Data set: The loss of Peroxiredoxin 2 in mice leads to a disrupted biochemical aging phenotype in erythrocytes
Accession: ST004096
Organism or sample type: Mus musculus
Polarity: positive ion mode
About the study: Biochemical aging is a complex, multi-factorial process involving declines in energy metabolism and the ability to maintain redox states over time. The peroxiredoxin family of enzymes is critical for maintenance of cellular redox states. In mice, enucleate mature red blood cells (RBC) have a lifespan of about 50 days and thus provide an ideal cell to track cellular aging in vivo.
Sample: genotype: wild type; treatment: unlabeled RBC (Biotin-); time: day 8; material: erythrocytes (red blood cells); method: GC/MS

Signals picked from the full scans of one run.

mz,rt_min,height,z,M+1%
59.1,6.43,1.4e5,1,10
66.1,6.43,1.3e5,-,-
68.7,6.43,7.7e4,-,-
86.1,6.43,7.3e4,-,-
70.1,6.43,6.8e4,-,-
146.5,6.43,1.5e5,-,-
325.1,6.45,1.1e5,-,-
191.2,6.45,1.1e5,-,-
342.1,6.45,2.0e5,-,-
429.1,6.45,1.9e5,1,38
343.1,6.45,1.5e5,1,12
224.2,6.45,1.2e5,1,18
56.2,6.45,7.6e4,-,-
300.2,6.45,6.5e4,-,-
98.2,6.46,1.0e5,-,-
56.0,6.46,9.6e4,-,-
68.2,6.46,7.8e4,-,-
326.1,6.46,6.5e4,-,-
72.4,6.46,1.6e5,-,-
148.1,6.47,1.0e5,-,-
57.2,6.48,6.6e4,-,-
59.1,6.48,8.4e4,-,-
117.0,6.48,6.5e4,-,-
248.2,6.49,2.9e5,1,26
86.2,6.49,1.9e5,-,-
99.9,6.49,1.6e5,-,-
173.1,6.49,1.4e5,-,-
131.1,6.49,6.0e4,-,-
276.3,6.49,5.9e4,-,-
145.4,6.49,5.9e4,-,-
132.9,6.49,1.9e5,1,17
149.1,6.49,1.2e5,-,-
66.2,6.49,9.4e4,-,-
71.3,6.49,9.3e4,-,-
100.2,6.49,6.9e4,-,-
129.9,6.49,6.3e4,-,-
193.2,6.52,6.8e4,-,-
58.2,6.52,5.8e4,-,-
144.8,6.54,6.8e4,-,-
282.2,6.54,6.0e4,-,-
156.2,6.54,7.6e4,-,-
191.1,6.54,7.5e4,-,-
148.1,6.55,1.8e5,-,-
146.2,6.55,1.1e5,-,-
149.1,6.55,1.0e5,-,-
55.2,6.55,7.1e4,-,-
206.0,6.55,5.9e4,-,-
281.2,6.58,1.3e5,-,-
72.2,6.58,1.1e5,-,-
59.0,6.58,8.6e4,-,-
148.2,6.58,7.9e4,-,-
221.2,6.58,5.9e4,-,-
206.5,6.58,2.3e5,-,-
130.9,6.58,8.5e4,-,-
76.6,6.59,7.5e4,-,-
132.5,6.60,6.4e4,-,-
209.2,6.60,9.3e4,1,24
191.3,6.61,5.9e4,-,-
75.4,6.62,7.0e4,-,-
120.1,6.63,6.9e4,-,-
66.2,6.63,6.1e4,-,-
132.8,6.64,1.2e5,-,-
72.1,6.64,1.1e5,-,-
466.3,6.64,6.0e4,-,-
209.2,6.67,8.5e4,-,-
299.1,6.68,9.5e4,-,-
192.1,6.70,6.6e4,-,-
191.1,6.70,8.6e4,-,-
299.2,6.71,9.3e4,-,-
69.3,6.71,6.0e4,-,-
96.1,6.74,8.8e4,-,-
148.1,6.74,9.5e4,-,-
149.2,6.74,6.6e4,-,-
76.3,6.74,6.6e4,-,-
206.5,6.75,2.6e5,-,-
209.1,6.75,2.5e5,-,-
225.2,6.75,1.5e5,-,-
279.3,6.75,1.1e5,-,-
410.2,6.75,1.0e5,-,-
205.6,6.75,9.5e4,-,-
151.1,6.75,8.4e4,-,-
283.2,6.75,7.9e4,1,28
211.2,6.75,7.6e4,1,20
59.1,6.75,7.2e4,-,-
142.9,6.75,6.8e4,-,-
249.1,6.75,6.7e4,-,-
229.1,6.75,6.3e4,1,20
248.1,6.75,6.2e4,-,-
221.1,6.75,1.1e5,-,-
168.5,6.75,8.9e4,-,-
146.2,6.75,6.4e4,-,-
116.1,6.75,9.1e4,-,-
282.1,6.75,8.5e4,-,-
281.1,6.76,1.8e5,-,-
191.1,6.76,1.3e5,-,-
168.0,6.76,1.1e5,-,-
296.2,6.76,9.9e4,-,-
300.2,6.76,9.4e4,-,-
131.1,6.76,6.5e4,-,-
299.1,6.77,2.5e5,-,-
295.2,6.77,2.4e5,-,-
100.1,6.77,7.5e4,-,-
206.1,6.77,1.6e5,-,-
193.1,6.77,9.3e4,-,-
186.3,6.77,2.0e5,1,14
70.1,6.77,1.9e5,-,-
117.0,6.77,1.0e5,-,-
56.1,6.77,9.5e4,-,-
102.1,6.77,7.2e4,-,-
58.1,6.77,6.3e4,-,-
160.1,6.77,6.3e4,-,-
143.1,6.77,5.9e4,-,-
188.2,6.78,7.0e4,-,-
74.6,6.82,1.6e5,-,-
86.2,6.82,1.3e5,-,-
191.3,6.82,6.4e4,-,-
244.7,6.83,1.2e5,-,-
245.2,6.84,1.9e5,1,28
221.2,6.86,8.1e4,-,-
144.2,6.87,1.0e5,-,-
192.1,6.89,7.5e4,-,-
132.1,6.90,2.8e5,-,-
117.1,6.90,2.8e5,-,-
279.2,6.90,2.4e5,-,-
306.2,6.90,2.2e5,-,-
145.1,6.90,1.6e5,-,-
172.1,6.90,1.3e5,-,-
144.2,6.90,9.6e4,-,-
214.1,6.90,7.6e4,-,-
200.3,6.90,7.2e4,-,-
277.4,6.90,6.9e4,-,-
114.1,6.90,2.9e5,-,-
202.2,6.90,2.9e5,-,-
201.4,6.90,2.7e5,-,-
131.0,6.90,2.6e5,-,-
146.1,6.90,2.3e5,-,-
115.1,6.90,2.3e5,-,-
101.1,6.90,2.1e5,-,-
215.1,6.90,1.9e5,-,-
221.1,6.90,1.9e5,1,23
130.1,6.90,1.8e5,-,-
103.1,6.90,1.8e5,-,-
102.1,6.90,1.6e5,-,-
174.2,6.90,1.6e5,-,-
190.3,6.90,1.4e5,-,-
76.0,6.90,1.4e5,-,-
70.2,6.90,1.3e5,-,-
97.9,6.90,1.3e5,-,-
191.2,6.90,1.2e5,-,-
307.1,6.90,1.0e5,-,-
280.2,6.90,1.0e5,-,-
99.0,6.90,1.0e5,-,-
89.1,6.90,1.0e5,-,-
88.1,6.90,8.3e4,-,-
119.0,6.90,7.8e4,-,-
56.1,6.90,7.6e4,-,-
57.1,6.90,7.1e4,-,-
163.1,6.90,6.7e4,-,-
84.1,6.90,6.6e4,-,-
87.0,6.90,5.9e4,-,-
58.1,6.91,1.4e5,-,-
71.1,6.91,1.3e5,-,-
86.1,6.91,1.2e5,-,-
55.1,6.91,1.0e5,-,-
187.2,6.91,8.5e4,-,-
85.2,6.91,8.2e4,-,-
181.4,6.91,8.0e4,-,-
201.0,6.91,7.5e4,-,-
118.0,6.91,7.1e4,-,-
182.1,6.91,1.6e5,-,-
213.3,6.91,7.5e4,-,-
166.6,6.91,7.4e4,-,-
76.5,6.92,1.2e5,-,-
96.0,6.92,7.8e4,-,-
117.0,6.94,9.8e4,1,17
221.2,6.95,1.7e5,1,24
145.2,6.95,6.5e4,-,-
281.1,6.97,1.1e5,-,-
96.2,6.97,8.7e4,-,-
66.2,6.99,8.7e4,-,-
74.4,7.00,8.6e4,-,-
149.2,7.01,9.6e4,-,-
72.6,7.02,1.9e5,-,-
170.1,7.02,6.8e4,-,-
126.2,7.03,7.6e4,-,-
215.5,7.03,6.9e4,-,-
132.4,7.03,6.2e4,-,-
98.1,7.03,6.0e4,-,-
115.1,7.03,6.0e4,-,-
75.1,7.03,2.8e5,-,-
172.1,7.03,1.9e5,-,-
117.1,7.03,1.3e5,-,-
58.2,7.03,1.1e5,-,-
74.0,7.03,8.7e4,-,-
100.1,7.03,8.6e4,-,-
71.3,7.03,8.4e4,-,-
59.1,7.03,7.0e4,-,-
130.1,7.03,6.2e4,-,-
86.2,7.03,6.0e4,-,-
191.1,7.04,8.7e4,-,-
193.2,7.05,8.9e4,-,-
208.9,7.05,7.2e4,-,-
206.6,7.07,2.2e5,-,-
77.1,7.08,2.1e5,-,-
155.2,7.08,1.1e5,1,15
99.1,7.08,8.1e4,-,-
69.0,7.08,1.1e5,-,-
55.2,7.08,6.2e4,-,-
56.1,7.09,1.1e5,-,-
112.2,7.09,2.4e5,-,-
96.2,7.09,1.2e5,-,-
71.2,7.09,6.1e4,-,-
292.1,7.10,2.9e5,1,31
148.1,7.10,1.4e5,-,-
132.1,7.10,1.2e5,-,-
203.3,7.10,9.0e4,-,-
114.2,7.10,6.1e4,-,-
120.1,7.10,6.0e4,-,-
57.1,7.10,2.5e5,-,-
133.1,7.10,2.2e5,1,14
217.3,7.10,2.1e5,-,-
101.1,7.10,2.1e5,-,-
127.9,7.10,1.6e5,-,-
100.1,7.10,1.5e5,-,-
129.0,7.10,1.5e5,-,-
202.1,7.10,1.4e5,-,-
130.1,7.10,1.3e5,-,-
131.2,7.10,1.2e5,-,-
115.3,7.10,1.1e5,-,-
216.2,7.10,1.1e5,-,-
59.1,7.10,1.0e5,-,-
191.2,7.10,8.6e4,-,-
146.4,7.10,6.5e4,-,-
86.1,7.10,6.3e4,-,-
116.2,7.11,9.3e4,-,-
230.1,7.11,6.2e4,-,-
148.9,7.12,6.3e4,-,-
206.1,7.17,6.8e4,-,-
72.4,7.17,7.4e4,-,-
146.4,7.17,6.3e4,-,-
59.2,7.18,6.2e4,-,-
66.0,7.19,6.7e4,-,-
190.8,7.20,7.8e4,-,-
76.0,7.21,6.0e4,-,-
208.2,7.22,1.1e5,-,-
72.6,7.23,1.9e5,-,-
146.3,7.24,7.4e4,-,-
72.1,7.29,8.4e4,-,-
96.1,7.29,7.0e4,-,-
280.9,7.30,8.4e4,-,-
208.3,7.31,1.3e5,-,-
113.9,7.31,6.7e4,-,-
269.5,7.32,1.0e5,-,-
255.2,7.32,8.3e4,-,-
270.2,7.32,7.2e4,-,-
269.0,7.32,9.1e4,-,-
72.8,7.34,2.8e5,-,-
131.0,7.34,6.2e4,-,-
206.3,7.36,8.2e4,-,-
146.5,7.36,1.1e5,-,-
281.2,7.36,1.1e5,-,-
192.2,7.37,6.0e4,-,-
243.1,7.38,9.4e4,-,-
244.2,7.39,2.2e5,-,-
191.1,7.39,7.9e4,-,-
96.1,7.40,1.7e5,-,-
74.2,7.40,1.3e5,-,-
133.1,7.40,9.2e4,-,-
68.3,7.40,8.1e4,-,-
124.5,7.41,2.6e5,-,-
56.2,7.41,2.6e5,-,-
55.1,7.41,1.4e5,-,-
70.1,7.41,1.4e5,-,-
110.1,7.41,1.3e5,-,-
97.0,7.41,1.2e5,-,-
82.1,7.41,1.1e5,-,-
69.1,7.41,9.9e4,-,-
68.0,7.41,9.5e4,-,-
98.2,7.41,9.2e4,-,-
58.2,7.41,8.0e4,-,-
72.0,7.41,7.9e4,-,-
168.3,7.41,6.3e4,-,-
57.2,7.41,5.9e4,-,-
95.1,7.41,9.2e4,-,-
59.1,7.41,6.6e4,-,-
77.0,7.44,1.7e5,-,-
76.2,7.44,9.1e4,-,-
248.2,7.44,9.4e4,-,-
206.2,7.44,6.2e4,-,-
209.1,7.49,1.3e5,-,-
146.4,7.49,6.4e4,-,-
193.2,7.50,7.8e4,-,-
191.1,7.50,6.0e4,-,-
208.6,7.52,5.9e4,-,-
77.3,7.53,1.1e5,-,-
72.2,7.53,8.4e4,-,-
120.0,7.53,7.6e4,-,-
206.4,7.55,9.1e4,-,-
75.8,7.55,6.6e4,-,-
146.9,7.57,2.3e5,-,-
299.2,7.58,6.7e4,-,-
146.0,7.58,6.2e4,-,-
95.6,7.61,5.9e4,-,-
76.3,7.62,6.8e4,-,-
72.4,7.63,7.7e4,-,-
148.9,7.63,7.6e4,-,-
252.1,7.65,9.3e4,-,-
133.1,7.65,6.7e4,-,-
209.1,7.65,9.1e4,-,-
174.1,7.66,1.4e5,-,-
145.9,7.66,1.2e5,-,-
206.2,7.66,7.7e4,-,-
188.2,7.66,7.3e4,-,-
230.2,7.66,1.5e5,-,-
206.6,7.66,1.3e5,-,-
146.2,7.66,1.2e5,-,-
72.1,7.67,1.1e5,-,-
131.1,7.67,6.7e4,-,-
132.7,7.67,6.3e4,-,-
163.0,7.69,1.2e5,-,-
72.7,7.70,2.6e5,-,-
146.8,7.73,1.5e5,-,-
58.2,7.74,1.0e5,-,-
160.0,7.74,9.8e4,-,-
71.1,7.74,2.8e5,-,-
72.1,7.74,2.8e5,-,-
70.1,7.75,5.9e4,-,-
281.1,7.75,2.9e5,1,32
146.3,7.75,1.2e5,-,-
327.0,7.75,1.0e5,-,-
280.6,7.75,7.1e4,-,-
221.1,7.75,6.5e4,-,-
96.1,7.76,8.6e4,-,-
191.1,7.76,8.6e4,-,-
69.0,7.77,7.5e4,-,-
266.1,7.80,6.7e4,-,-
249.0,7.80,6.6e4,-,-
265.2,7.80,1.5e5,-,-
150.1,7.80,1.4e5,-,-
145.3,7.80,1.2e5,-,-
131.0,7.80,1.1e5,-,-
177.1,7.80,8.3e4,1,23
118.1,7.80,7.3e4,-,-
72.2,7.81,1.7e5,-,-
146.1,7.81,1.3e5,-,-
208.1,7.82,1.6e5,-,-
134.1,7.82,9.5e4,-,-
84.1,7.82,8.2e4,-,-
105.2,7.82,1.3e5,1,16
76.2,7.82,9.4e4,-,-
369.1,7.82,9.2e4,-,-
132.3,7.82,9.0e4,-,-
168.2,7.82,8.6e4,-,-
115.2,7.82,6.9e4,-,-
65.1,7.83,2.6e5,-,-
78.1,7.83,2.6e5,-,-
79.1,7.83,1.7e5,-,-
89.0,7.83,1.6e5,-,-
69.0,7.83,1.1e5,-,-
51.1,7.83,9.9e4,-,-
56.2,7.83,9.6e4,-,-
70.0,7.83,9.3e4,-,-
106.1,7.83,9.1e4,-,-
267.1,7.83,6.7e4,-,-
193.1,7.83,6.5e4,-,-
104.1,7.83,1.9e5,-,-
285.2,7.83,1.5e5,1,17
103.1,7.83,1.4e5,-,-
55.1,7.83,1.3e5,-,-
117.1,7.83,1.2e5,-,-
189.3,7.83,1.1e5,-,-
119.1,7.83,9.1e4,-,-
221.2,7.83,6.8e4,-,-
353.3,7.83,5.9e4,-,-
206.4,7.84,9.8e4,-,-
160.1,7.85,6.8e4,-,-
170.2,7.86,2.3e5,-,-
95.8,7.86,6.8e4,-,-
169.4,7.86,6.4e4,-,-
133.4,7.87,6.1e4,-,-
72.1,7.87,2.2e5,-,-
220.8,7.87,6.1e4,-,-
191.1,7.88,2.5e5,1,22
190.1,7.88,2.4e5,-,-
175.1,7.88,2.1e5,-,-
146.2,7.88,1.9e5,-,-
101.1,7.88,1.6e5,-,-
265.2,7.88,1.5e5,-,-
117.1,7.88,1.3e5,-,-
263.1,7.88,1.0e5,-,-
307.1,7.88,9.6e4,1,21
174.2,7.88,7.7e4,-,-
305.2,7.88,7.0e4,-,-
70.3,7.88,5.9e4,-,-
55.1,7.88,2.2e5,-,-
221.2,7.88,1.5e5,-,-
145.8,7.88,1.3e5,-,-
59.1,7.88,1.3e5,-,-
217.2,7.88,1.2e5,1,21
131.2,7.88,9.7e4,-,-
